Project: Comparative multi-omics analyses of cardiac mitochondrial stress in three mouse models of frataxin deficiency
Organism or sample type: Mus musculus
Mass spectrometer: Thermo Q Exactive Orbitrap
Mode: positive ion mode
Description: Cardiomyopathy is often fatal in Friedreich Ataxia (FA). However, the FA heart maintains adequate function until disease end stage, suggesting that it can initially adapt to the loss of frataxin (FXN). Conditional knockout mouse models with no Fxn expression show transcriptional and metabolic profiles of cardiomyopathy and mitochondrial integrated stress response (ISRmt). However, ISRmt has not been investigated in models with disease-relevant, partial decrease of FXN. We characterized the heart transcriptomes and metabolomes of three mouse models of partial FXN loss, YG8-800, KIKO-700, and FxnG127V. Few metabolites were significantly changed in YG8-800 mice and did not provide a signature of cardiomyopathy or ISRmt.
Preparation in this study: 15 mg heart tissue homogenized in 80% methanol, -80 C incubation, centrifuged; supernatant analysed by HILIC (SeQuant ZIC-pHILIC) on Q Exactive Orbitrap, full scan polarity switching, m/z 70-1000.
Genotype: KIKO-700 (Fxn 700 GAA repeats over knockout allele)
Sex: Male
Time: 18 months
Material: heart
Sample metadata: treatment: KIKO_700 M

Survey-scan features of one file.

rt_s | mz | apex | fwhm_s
535 | 265.212 | 3.3e6 | 10
535 | 162.118 | 1.9e6 | 20
537 | 114.066 | 4.7e6 | 15
537 | 81.045 | 1.5e6 | 14
537 | 122.075 | 1.0e6 | 17
538 | 104.107 | 8.2e7 | 10
538 | 243.183 | 5.6e5 | 7
539 | 146.118 | 8.1e6 | 19
539 | 233.167 | 4.3e5 | 9
540 | 182.081 | 1.8e6 | 17
540 | 124.076 | 8.8e5 | 9
542 | 122.084 | 5.8e6 | 15
542 | 83.060 | 4.3e6 | 15
542 | 122.087 | 2.7e6 | 15
542 | 81.045 | 1.2e6 | 7
542 | 104.109 | 8.6e5 | 11
542 | 104.111 | 3.8e5 | 10
543 | 136.062 | 1.7e6 | 16
543 | 220.049 | 1.5e6 | 24
544 | 204.072 | 1.9e6 | 25
544 | 325.146 | 5.1e5 | 22
544 | 317.079 | 4.5e5 | 24
545 | 122.081 | 3.7e8 | 19
545 | 261.076 | 2.5e6 | 21
545 | 341.123 | 1.5e6 | 19
545 | 265.124 | 1.2e6 | 19
545 | 226.054 | 8.5e5 | 29
547 | 104.071 | 9.2e6 | 11
547 | 242.031 | 6.4e5 | 27
547 | 144.063 | 5.6e5 | 19
547 | 281.102 | 4.9e5 | 19
547 | 273.123 | 4.6e5 | 16
548 | 114.066 | 5.2e6 | 11
548 | 333.169 | 1.6e6 | 14
548 | 250.144 | 5.2e5 | 11
548 | 180.044 | 3.9e5 | 25
548 | 139.018 | 3.8e5 | 26
549 | 212.095 | 5.9e6 | 14
549 | 357.213 | 4.9e6 | 15
549 | 251.141 | 2.0e6 | 12
549 | 123.078 | 1.4e6 | 19
549 | 81.045 | 1.2e6 | 11
549 | 195.032 | 4.3e5 | 25
550 | 302.052 | 5.0e5 | 29
550 | 146.165 | 4.3e5 | 42
551 | 170.092 | 5.2e6 | 6
551 | 114.066 | 4.9e6 | 41
551 | 136.062 | 1.8e6 | 15
551 | 126.103 | 9.6e5 | 5
551 | 122.088 | 7.8e5 | 15
551 | 86.096 | 7.2e5 | 7
553 | 247.167 | 5.9e5 | 56
556 | 161.092 | 7.4e5 | 14
558 | 83.060 | 3.7e6 | 18
558 | 86.096 | 9.2e5 | 13
558 | 175.108 | 4.2e5 | 14
558 | 171.113 | 3.7e5 | 46
559 | 118.086 | 2.6e6 | 34
560 | 126.103 | 2.4e6 | 18
565 | 176.128 | 1.5e6 | 13
565 | 194.103 | 4.9e5 | 13
567 | 165.051 | 2.4e6 | 30
569 | 136.062 | 1.4e6 | 8
573 | 122.081 | 2.0e7 | 16
573 | 126.103 | 1.9e6 | 12
575 | 162.113 | 2.7e6 | 16
575 | 106.086 | 1.6e6 | 20
580 | 197.059 | 4.8e5 | 12
581 | 262.129 | 4.7e6 | 12
584 | 198.089 | 6.0e5 | 13
585 | 786.165 | 5.9e5 | 12
589 | 123.055 | 2.0e6 | 35
590 | 280.092 | 1.6e6 | 7
590 | 132.067 | 8.2e5 | 9
591 | 83.060 | 3.8e6 | 12
591 | 132.071 | 2.7e6 | 15
591 | 416.198 | 7.8e5 | 27
591 | 241.130 | 5.0e5 | 12
593 | 81.045 | 1.3e6 | 20
593 | 678.337 | 4.4e5 | 24
594 | 258.110 | 2.4e7 | 13
594 | 154.059 | 3.6e6 | 9
594 | 651.319 | 4.0e5 | 13
595 | 389.180 | 2.7e6 | 12
595 | 132.101 | 4.1e5 | 11
595 | 132.116 | 3.7e5 | 7
596 | 132.068 | 1.3e6 | 10
598 | 132.071 | 5.0e6 | 12
598 | 83.060 | 4.4e6 | 32
598 | 132.086 | 8.7e5 | 13
598 | 87.079 | 4.3e5 | 9
599 | 154.059 | 3.5e6 | 21
599 | 253.061 | 4.1e5 | 22
600 | 132.077 | 7.5e8 | 21
600 | 263.146 | 9.7e7 | 17
600 | 133.074 | 7.5e6 | 13
600 | 264.143 | 1.8e6 | 18
600 | 115.050 | 4.0e5 | 18
601 | 525.286 | 1.0e7 | 18
601 | 787.425 | 1.1e6 | 17
601 | 394.216 | 1.1e6 | 16
602 | 132.072 | 6.2e6 | 17
602 | 656.355 | 1.5e6 | 17
602 | 918.495 | 5.4e5 | 16
602 | 87.079 | 4.0e5 | 6
604 | 132.073 | 4.4e6 | 12
604 | 156.077 | 3.6e6 | 5
604 | 133.082 | 1.2e6 | 22
605 | 90.055 | 1.3e7 | 10
605 | 136.048 | 1.1e6 | 28
607 | 115.070 | 2.1e6 | 10
607 | 132.089 | 4.8e5 | 16
608 | 186.106 | 1.5e6 | 17
608 | 115.063 | 5.6e5 | 33
608 | 809.406 | 5.5e5 | 22
610 | 230.096 | 5.4e6 | 20
610 | 102.055 | 4.1e5 | 20
611 | 114.066 | 4.7e7 | 42
611 | 120.066 | 5.2e6 | 15
612 | 90.055 | 2.1e7 | 11
612 | 83.060 | 4.1e6 | 11
612 | 361.165 | 1.8e6 | 18
612 | 285.128 | 1.4e6 | 28
612 | 245.107 | 5.9e5 | 18
612 | 249.156 | 4.2e5 | 28
613 | 123.055 | 2.2e6 | 15
613 | 343.165 | 4.4e5 | 33
615 | 262.129 | 3.8e7 | 11
615 | 156.077 | 1.2e7 | 10
615 | 110.027 | 6.8e5 | 4
616 | 252.078 | 6.3e5 | 7
616 | 131.082 | 5.6e5 | 20
616 | 178.059 | 5.6e5 | 7
617 | 90.055 | 1.4e7 | 7
617 | 247.058 | 2.7e6 | 10
617 | 115.070 | 1.8e6 | 36
617 | 269.040 | 1.0e6 | 7
618 | 118.086 | 1.7e6 | 10
619 | 156.077 | 1.4e7 | 10
619 | 133.074 | 1.2e6 | 5
619 | 146.092 | 5.6e5 | 11
621 | 118.086 | 1.8e6 | 17
621 | 114.069 | 4.9e5 | 7
621 | 523.049 | 4.7e5 | 17
621 | 215.070 | 3.8e5 | 7
622 | 248.113 | 2.3e7 | 8
622 | 773.078 | 4.1e5 | 6
622 | 485.071 | 3.8e5 | 8
623 | 110.027 | 3.4e6 | 14
623 | 133.074 | 7.2e5 | 7
623 | 235.042 | 4.1e5 | 12
624 | 128.026 | 1.3e6 | 7
628 | 126.025 | 8.7e6 | 7
628 | 126.028 | 3.6e6 | 12
628 | 148.004 | 1.1e6 | 26
628 | 768.123 | 4.8e5 | 14
629 | 90.055 | 2.5e6 | 13
629 | 126.016 | 1.7e6 | 11
629 | 876.111 | 1.3e6 | 13
629 | 81.045 | 1.2e6 | 12
629 | 126.029 | 1.2e6 | 14
629 | 643.108 | 8.0e5 | 12
629 | 893.138 | 4.5e5 | 13
629 | 398.033 | 4.3e5 | 19
630 | 167.049 | 4.7e7 | 11
630 | 143.049 | 2.2e7 | 15
630 | 376.051 | 1.2e7 | 13
630 | 626.081 | 9.1e6 | 13
630 | 127.021 | 4.3e6 | 15
630 | 518.093 | 4.0e6 | 13
630 | 147.070 | 2.5e6 | 12
630 | 751.096 | 2.0e6 | 12
630 | 130.044 | 5.6e5 | 14
630 | 147.066 | 4.0e5 | 15
631 | 126.022 | 5.6e8 | 16
631 | 251.037 | 5.7e7 | 13
631 | 501.066 | 1.5e7 | 13
631 | 127.025 | 1.3e7 | 16
631 | 84.044 | 2.9e6 | 11
631 | 108.011 | 2.1e6 | 8
631 | 393.078 | 1.6e6 | 12
631 | 252.035 | 5.2e5 | 13
631 | 80.964 | 3.9e5 | 9
633 | 83.060 | 4.2e6 | 38
633 | 104.071 | 2.0e6 | 7
633 | 272.091 | 1.2e6 | 14
633 | 130.046 | 7.0e5 | 12
634 | 127.019 | 2.0e6 | 18
634 | 101.071 | 1.8e6 | 17
634 | 371.316 | 1.6e6 | 118
634 | 158.154 | 7.4e5 | 524
634 | 397.106 | 5.2e5 | 14
634 | 246.022 | 4.0e5 | 26
635 | 147.076 | 3.4e8 | 17
635 | 171.076 | 9.9e6 | 15
635 | 522.121 | 5.5e6 | 13
635 | 126.018 | 3.4e6 | 15
635 | 647.136 | 2.2e6 | 14
635 | 897.166 | 7.8e5 | 14
635 | 126.036 | 5.4e5 | 13
